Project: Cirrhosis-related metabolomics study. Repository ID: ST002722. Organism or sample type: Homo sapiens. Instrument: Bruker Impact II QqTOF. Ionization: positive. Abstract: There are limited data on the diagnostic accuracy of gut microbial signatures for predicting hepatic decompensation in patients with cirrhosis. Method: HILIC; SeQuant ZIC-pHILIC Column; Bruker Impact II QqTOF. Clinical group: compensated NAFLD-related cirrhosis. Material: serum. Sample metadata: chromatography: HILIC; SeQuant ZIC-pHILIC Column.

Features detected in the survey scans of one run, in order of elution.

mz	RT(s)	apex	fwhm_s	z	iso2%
315.232	1397	1.0e3	43	-	-
123.054	1398	4.6e2	1	-	-
219.052	1398	4.1e2	3	-	-
98.975	1399	1.9e3	8	-	-
177.005	1399	7.9e2	27	-	-
143.052	1399	6.9e2	51	-	-
175.026	1401	9.8e2	29	-	-
82.026	1401	5.8e2	4	-	-
329.211	1402	6.7e2	15	-	-
205.063	1402	5.0e2	4	-	-
155.973	1403	7.3e2	27	-	-
125.070	1404	5.6e2	13	-	-
132.100	1405	4.3e2	5	-	-
305.966	1407	8.3e2	4	-	-
195.016	1408	4.7e2	3	-	-
329.211	1409	6.3e2	4	-	-
329.211	1412	8.1e2	9	-	-
82.026	1412	6.9e2	25	-	-
116.985	1412	6.8e2	10	-	-
73.064	1413	5.5e2	3	-	-
177.006	1415	7.8e2	10	-	-
219.051	1415	5.3e2	3	-	-
162.032	1417	5.5e2	3	-	-
125.070	1417	4.3e2	2	-	-
305.966	1419	5.0e2	6	-	-
329.210	1420	9.3e2	15	-	-
217.039	1420	4.9e2	2	-	-
132.100	1421	5.0e2	3	-	-
158.995	1423	8.0e2	28	-	-
73.065	1423	5.1e2	3	-	-
181.028	1424	3.8e2	3	-	-
311.200	1425	1.7e3	178	-	-
177.006	1426	6.7e2	8	-	-
155.972	1429	6.8e2	5	-	-
219.054	1430	5.2e2	3	-	-
132.100	1432	4.6e2	3	-	-
162.033	1432	4.7e2	2	-	-
217.038	1433	6.8e2	3	-	-
81.031	1434	6.8e2	30	-	-
219.051	1434	5.9e2	3	-	-
